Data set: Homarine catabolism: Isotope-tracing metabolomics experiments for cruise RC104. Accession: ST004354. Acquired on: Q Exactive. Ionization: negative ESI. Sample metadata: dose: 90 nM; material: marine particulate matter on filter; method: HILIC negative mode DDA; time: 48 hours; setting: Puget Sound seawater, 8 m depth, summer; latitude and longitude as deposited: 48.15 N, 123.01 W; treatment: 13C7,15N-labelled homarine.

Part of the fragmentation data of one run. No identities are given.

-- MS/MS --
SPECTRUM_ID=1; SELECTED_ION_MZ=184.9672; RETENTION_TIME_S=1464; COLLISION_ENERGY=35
mass/charge,intensity
158.0350,100.0
144.9985,90.9
77.1004,64.0
177.8591,61.9
78.9056,56.9
104.0638,55.5

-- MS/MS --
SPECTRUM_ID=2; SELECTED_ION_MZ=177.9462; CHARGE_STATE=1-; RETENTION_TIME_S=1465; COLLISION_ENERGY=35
mass/charge,intensity
71.9816,100.0
151.0504,6.8
56.9946,5.8
122.9664,4.8
65.9973,4.2

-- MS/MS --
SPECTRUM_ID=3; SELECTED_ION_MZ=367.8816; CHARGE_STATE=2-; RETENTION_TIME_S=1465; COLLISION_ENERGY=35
mass/charge,intensity
400.8675,100.0
188.9386,84.0
294.9033,70.3
334.8962,41.2
312.9142,36.3
347.8856,35.0
206.9493,32.5
506.8322,13.7
228.9314,12.4
367.8818,8.1
56.9945,5.9
214.6341,5.0
162.9591,4.9

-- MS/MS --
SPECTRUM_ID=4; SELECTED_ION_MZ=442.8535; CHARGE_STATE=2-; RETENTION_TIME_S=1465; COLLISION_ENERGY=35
mass/charge,intensity
402.8719,100.0
442.8526,54.8
400.8676,33.8
188.9386,19.5
296.9076,16.8
294.9034,15.7
246.9297,10.9
312.9143,9.1
314.9186,9.0
484.8378,7.5
206.9493,7.4
378.8732,6.5
352.8942,5.8
190.9429,5.6
458.8589,4.8
486.8543,4.3

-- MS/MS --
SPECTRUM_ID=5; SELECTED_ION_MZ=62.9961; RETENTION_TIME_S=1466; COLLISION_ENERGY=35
mass/charge,intensity
62.9961,100.0

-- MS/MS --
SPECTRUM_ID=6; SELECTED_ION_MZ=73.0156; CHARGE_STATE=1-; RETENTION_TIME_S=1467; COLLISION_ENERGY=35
mass/charge,intensity
73.0157,100.0
57.9922,9.3
68.0358,3.7

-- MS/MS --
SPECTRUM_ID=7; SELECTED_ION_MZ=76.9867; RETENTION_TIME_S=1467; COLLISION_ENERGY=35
mass/charge,intensity
59.9840,100.0
76.9868,5.2

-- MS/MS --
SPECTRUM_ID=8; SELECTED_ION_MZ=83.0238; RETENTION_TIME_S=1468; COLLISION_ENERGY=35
mass/charge,intensity
83.0238,100.0
65.0132,3.9
68.0004,2.1
65.9973,1.3
64.9002,0.6

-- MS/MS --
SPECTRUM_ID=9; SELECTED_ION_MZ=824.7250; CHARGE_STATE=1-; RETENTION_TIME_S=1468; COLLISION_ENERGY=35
mass/charge,intensity
400.8676,100.0
824.7255,97.9
612.7966,36.3
506.8317,26.8
214.0319,25.2
718.7610,13.6
188.9389,9.6
294.9037,8.5
312.9144,5.5
206.9489,4.5

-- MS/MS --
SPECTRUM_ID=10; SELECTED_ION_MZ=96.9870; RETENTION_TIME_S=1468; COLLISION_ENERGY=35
mass/charge,intensity
56.9946,100.0
80.9156,7.6

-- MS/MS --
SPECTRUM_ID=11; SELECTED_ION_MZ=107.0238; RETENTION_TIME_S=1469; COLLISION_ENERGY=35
mass/charge,intensity
65.0133,100.0
65.9973,38.3
107.0239,22.3
64.0054,10.7
66.0086,4.9

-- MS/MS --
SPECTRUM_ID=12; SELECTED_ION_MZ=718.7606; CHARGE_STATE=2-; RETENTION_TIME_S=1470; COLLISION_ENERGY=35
mass/charge,intensity
718.7610,100.0
612.7963,46.5
400.8676,43.5
506.8320,23.5
665.7792,11.0
188.9386,4.6
294.9034,4.4
559.8142,3.5
824.7251,3.2
312.9142,2.5
930.6895,2.2

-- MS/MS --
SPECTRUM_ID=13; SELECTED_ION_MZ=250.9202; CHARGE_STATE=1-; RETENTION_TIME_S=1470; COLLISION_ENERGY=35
mass/charge,intensity
74.9926,100.0
188.9386,38.5
206.9492,17.3
246.9296,10.3
140.9646,8.5
75.9934,8.2
65.0133,5.7

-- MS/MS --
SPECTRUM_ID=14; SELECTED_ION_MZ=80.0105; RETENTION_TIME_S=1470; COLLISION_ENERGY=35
mass/charge,intensity
50.0024,100.0
63.9613,87.0
55.0307,73.5
56.9890,57.0
60.0159,55.8

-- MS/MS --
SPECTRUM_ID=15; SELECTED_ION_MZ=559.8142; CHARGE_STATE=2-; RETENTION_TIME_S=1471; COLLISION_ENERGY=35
mass/charge,intensity
559.8141,100.0
400.8677,51.3
506.8321,18.8
294.9034,15.2
188.9387,14.1
612.7966,13.3
312.9144,7.3
206.9494,5.3
718.7615,5.3

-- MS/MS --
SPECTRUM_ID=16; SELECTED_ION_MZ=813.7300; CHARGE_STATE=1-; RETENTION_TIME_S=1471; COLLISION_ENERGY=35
mass/charge,intensity
188.9385,100.0
771.7429,98.8
400.8674,81.3
56.9946,66.7
791.7389,47.1
206.9496,45.1
100.9844,43.9
294.9036,32.2
59.9841,24.9
612.7972,24.2
60.9919,22.8
813.7283,22.8
150.9438,22.8
784.4832,22.3
426.2562,20.9
73.0965,20.6
218.2271,20.1
92.0170,19.0
317.1547,18.7
278.3161,18.5
111.9420,17.7
230.8759,17.4

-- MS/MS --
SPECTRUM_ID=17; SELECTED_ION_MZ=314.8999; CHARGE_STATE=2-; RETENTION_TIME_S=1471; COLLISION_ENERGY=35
mass/charge,intensity
188.9386,100.0
400.8676,78.6
206.9493,39.9
294.9034,34.0
228.9314,33.6
312.9142,16.2
56.9945,10.3
272.9216,5.4
162.9592,5.1
612.7948,5.0
506.8330,4.1

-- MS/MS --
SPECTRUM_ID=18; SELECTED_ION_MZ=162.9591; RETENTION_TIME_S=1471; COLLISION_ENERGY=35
mass/charge,intensity
56.9946,100.0
122.9664,63.1
140.9771,38.8
162.9592,16.5

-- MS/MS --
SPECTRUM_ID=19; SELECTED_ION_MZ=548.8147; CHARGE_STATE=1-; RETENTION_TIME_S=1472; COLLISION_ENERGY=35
mass/charge,intensity
548.8175,100.0
508.8362,47.0
400.8678,38.8
402.8719,38.5
188.9386,25.2
506.8326,19.9
294.9034,17.4
206.9492,10.7
312.9142,9.2
535.8270,8.4
296.9078,7.9
246.9298,7.3
314.9185,5.7
495.8346,5.5
458.8590,3.9
526.8282,3.3
56.9945,3.1
356.9033,3.1
378.8734,2.8
352.8936,2.6
140.9644,2.5
482.8447,2.4
190.9429,2.3
358.9074,2.1

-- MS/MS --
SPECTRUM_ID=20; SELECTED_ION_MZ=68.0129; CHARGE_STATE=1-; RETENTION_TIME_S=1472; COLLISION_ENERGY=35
mass/charge,intensity
68.0130,100.0
50.0024,37.1
65.9973,3.4

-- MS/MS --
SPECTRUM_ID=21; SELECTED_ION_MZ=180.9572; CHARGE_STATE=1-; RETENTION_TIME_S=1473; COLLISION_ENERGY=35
mass/charge,intensity
74.9926,100.0
140.9645,48.0
158.9752,16.9
56.9946,4.6
180.9573,4.6

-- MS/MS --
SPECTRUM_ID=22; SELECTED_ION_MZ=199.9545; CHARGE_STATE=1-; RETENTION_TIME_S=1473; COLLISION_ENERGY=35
mass/charge,intensity
93.9898,100.0
80.9156,17.8
173.0461,16.2
146.0350,8.9
65.0133,7.3
94.9918,5.2
65.9974,5.1
130.0401,5.0
158.0351,4.1

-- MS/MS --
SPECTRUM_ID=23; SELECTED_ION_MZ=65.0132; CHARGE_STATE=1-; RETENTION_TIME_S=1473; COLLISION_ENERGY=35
mass/charge,intensity
65.0133,100.0
64.0054,4.3

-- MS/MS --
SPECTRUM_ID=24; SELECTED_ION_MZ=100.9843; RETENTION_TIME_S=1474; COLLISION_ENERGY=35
mass/charge,intensity
56.9946,100.0
60.9919,40.4
67.9513,6.3
89.9677,5.4

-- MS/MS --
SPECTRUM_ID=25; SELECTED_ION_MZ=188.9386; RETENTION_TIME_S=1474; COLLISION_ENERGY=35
mass/charge,intensity
188.9386,100.0
56.9946,87.9
59.9840,14.8
162.9591,6.5

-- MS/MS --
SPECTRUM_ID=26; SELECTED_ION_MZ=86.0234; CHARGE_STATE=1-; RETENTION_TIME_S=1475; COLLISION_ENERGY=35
mass/charge,intensity
86.0235,100.0
57.9922,3.6
58.0286,3.1
68.0129,2.5
59.0126,2.3
78.1137,1.1
64.9978,0.9

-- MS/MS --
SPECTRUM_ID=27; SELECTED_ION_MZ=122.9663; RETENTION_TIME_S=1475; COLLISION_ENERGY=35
mass/charge,intensity
56.9946,100.0
59.9840,31.3
65.0134,11.2
122.9666,9.5
81.0446,5.4

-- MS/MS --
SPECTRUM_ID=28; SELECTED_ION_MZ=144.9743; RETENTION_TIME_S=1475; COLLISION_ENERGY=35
mass/charge,intensity
56.9946,100.0
60.9919,15.4
118.0398,8.5
100.9845,8.2
65.0340,4.4

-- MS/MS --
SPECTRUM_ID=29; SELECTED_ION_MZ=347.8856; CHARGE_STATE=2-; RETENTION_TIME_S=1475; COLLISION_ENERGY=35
mass/charge,intensity
188.9386,100.0
400.8677,82.4
294.9035,70.5
206.9493,36.7
312.9142,32.7
347.8858,15.5
506.8326,12.7
56.9946,11.4
162.9592,5.2

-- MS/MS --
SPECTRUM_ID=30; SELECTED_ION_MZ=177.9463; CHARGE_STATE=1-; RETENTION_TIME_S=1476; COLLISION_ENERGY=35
mass/charge,intensity
71.9816,100.0
56.9945,6.2
151.0504,5.7
122.9663,4.8

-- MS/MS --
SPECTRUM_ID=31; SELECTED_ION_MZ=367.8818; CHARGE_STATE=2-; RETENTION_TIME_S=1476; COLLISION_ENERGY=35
mass/charge,intensity
400.8676,100.0
188.9386,81.0
294.9034,66.4
334.8963,42.4
347.8857,39.6
312.9143,35.1
206.9494,31.7
506.8320,13.7
228.9314,12.9
367.8821,7.4
56.9945,6.0
162.9592,5.0

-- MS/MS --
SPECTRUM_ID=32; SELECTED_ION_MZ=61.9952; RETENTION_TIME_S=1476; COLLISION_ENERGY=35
mass/charge,intensity
61.9871,100.0
61.9952,93.8
60.9918,1.1

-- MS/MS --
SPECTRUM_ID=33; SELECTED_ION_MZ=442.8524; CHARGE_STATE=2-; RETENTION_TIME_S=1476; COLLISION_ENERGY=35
mass/charge,intensity
402.8719,100.0
442.8527,45.4
400.8677,25.8
296.9077,16.9
188.9387,16.7
294.9035,13.8
314.9187,8.9
246.9297,8.6
312.9147,7.2
206.9493,6.7
484.8378,6.7
190.9429,5.4
378.8734,5.2
352.8943,4.9
458.8585,4.9

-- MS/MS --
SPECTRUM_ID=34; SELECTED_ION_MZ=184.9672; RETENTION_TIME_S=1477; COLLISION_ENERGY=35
mass/charge,intensity
158.0347,100.0
165.1437,52.6
105.0230,47.2
112.0390,45.8
83.9800,44.3
62.9121,43.7

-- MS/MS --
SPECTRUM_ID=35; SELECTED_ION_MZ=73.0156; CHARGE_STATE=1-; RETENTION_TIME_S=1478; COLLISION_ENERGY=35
mass/charge,intensity
73.0156,100.0
57.9922,8.3
59.4296,2.9
55.4309,2.8
50.0185,2.7
54.5670,2.5
52.2901,2.5
53.0674,2.5
50.7003,2.4

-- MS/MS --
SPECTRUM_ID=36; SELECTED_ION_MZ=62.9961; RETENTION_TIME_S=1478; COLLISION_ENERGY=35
mass/charge,intensity
62.9961,100.0
51.9025,0.6

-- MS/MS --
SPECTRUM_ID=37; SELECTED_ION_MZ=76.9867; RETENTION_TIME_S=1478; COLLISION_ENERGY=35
mass/charge,intensity
59.9840,100.0
76.9868,4.8

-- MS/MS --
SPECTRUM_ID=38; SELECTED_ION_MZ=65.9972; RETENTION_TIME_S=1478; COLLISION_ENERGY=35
mass/charge,intensity
65.9973,100.0
66.0085,86.0

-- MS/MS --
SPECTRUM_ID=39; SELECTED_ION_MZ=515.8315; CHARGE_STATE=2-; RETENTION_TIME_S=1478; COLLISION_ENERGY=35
mass/charge,intensity
495.8351,100.0
515.8311,66.7
400.8677,37.6
188.9386,12.8
482.8456,11.7
496.3362,10.4
294.9035,10.0
484.8376,9.1
458.8589,9.0
506.8320,8.8
246.9298,7.9
312.9145,7.3
378.8738,6.8
564.8219,6.6
590.8016,6.3
442.8531,5.7
352.8936,5.3
206.9494,4.7
612.7964,4.7

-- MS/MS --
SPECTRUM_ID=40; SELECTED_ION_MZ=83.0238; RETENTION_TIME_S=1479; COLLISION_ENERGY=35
mass/charge,intensity
83.0238,100.0
65.0132,3.8
68.0003,3.5
65.9972,1.0

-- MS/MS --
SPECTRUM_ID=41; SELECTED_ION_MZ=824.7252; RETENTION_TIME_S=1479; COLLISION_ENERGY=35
mass/charge,intensity
824.7256,100.0
400.8676,93.4
612.7958,38.0
214.0352,24.3
506.8325,24.1
188.9387,14.6
718.7610,13.4
294.9037,11.6
214.0478,6.7
312.9149,4.8
206.9493,4.1

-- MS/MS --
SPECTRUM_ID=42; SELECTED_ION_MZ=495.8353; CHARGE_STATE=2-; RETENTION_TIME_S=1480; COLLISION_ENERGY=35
mass/charge,intensity
495.8352,100.0
400.8677,57.8
188.9387,15.4
294.9036,14.4
312.9146,8.5
458.8588,8.4
246.9298,8.0
482.8455,7.5
484.8427,7.1
206.9494,6.5
352.8944,5.9
378.8734,5.8
440.8604,5.2
506.8322,5.1
564.8228,4.7
590.8019,4.6
442.8527,4.1
612.7969,2.8
356.9041,2.4
429.8633,2.3

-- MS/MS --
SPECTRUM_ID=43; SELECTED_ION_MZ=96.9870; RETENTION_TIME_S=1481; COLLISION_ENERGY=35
mass/charge,intensity
56.9946,100.0
80.9156,6.6

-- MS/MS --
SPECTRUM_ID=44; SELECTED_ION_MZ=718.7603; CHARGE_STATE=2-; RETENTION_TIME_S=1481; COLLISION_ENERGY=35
mass/charge,intensity
718.7609,100.0
612.7961,44.2
400.8675,37.7
506.8319,20.3
665.7790,11.9
188.9386,4.6
294.9034,4.3
559.8141,3.7
824.7252,3.3
930.6900,2.5
312.9143,2.3

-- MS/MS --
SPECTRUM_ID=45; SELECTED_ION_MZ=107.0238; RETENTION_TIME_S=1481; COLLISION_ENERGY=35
mass/charge,intensity
65.0133,100.0
65.9973,41.7
107.0239,20.5
64.0055,10.8
66.0085,5.3

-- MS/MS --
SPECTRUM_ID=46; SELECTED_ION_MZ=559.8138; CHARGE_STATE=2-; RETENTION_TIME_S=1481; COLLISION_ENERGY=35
mass/charge,intensity
559.8139,100.0
400.8675,49.7
506.8320,19.5
294.9034,14.7
188.9386,14.6
612.7963,13.2
312.9142,6.8
206.9493,5.5
718.7607,5.1

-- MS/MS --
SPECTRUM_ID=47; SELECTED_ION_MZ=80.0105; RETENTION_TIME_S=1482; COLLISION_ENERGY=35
mass/charge,intensity
61.9694,100.0
59.9557,66.0
50.0024,58.7

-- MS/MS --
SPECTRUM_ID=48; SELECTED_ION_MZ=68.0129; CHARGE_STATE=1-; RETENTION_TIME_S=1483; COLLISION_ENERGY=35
mass/charge,intensity
68.0129,100.0
50.0024,36.1
65.9973,2.7

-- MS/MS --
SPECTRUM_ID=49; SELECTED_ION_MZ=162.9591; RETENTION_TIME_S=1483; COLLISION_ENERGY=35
mass/charge,intensity
56.9945,100.0
122.9664,63.9
140.9771,37.6
162.9592,17.6

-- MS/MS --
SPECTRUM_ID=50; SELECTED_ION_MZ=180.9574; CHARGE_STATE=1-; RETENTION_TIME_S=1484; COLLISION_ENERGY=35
mass/charge,intensity
74.9926,100.0
140.9645,45.5
158.9752,15.0
56.9946,6.1
180.9574,4.0

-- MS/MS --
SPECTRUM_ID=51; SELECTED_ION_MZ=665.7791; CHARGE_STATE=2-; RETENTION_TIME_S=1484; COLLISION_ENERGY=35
mass/charge,intensity
665.7787,100.0
400.8675,32.4
612.7961,28.1
506.8319,16.3
559.8140,15.8
188.9386,9.1
294.9033,8.4
718.7614,7.4
824.7252,5.2
312.9143,4.2
206.9493,3.3
930.6890,2.4
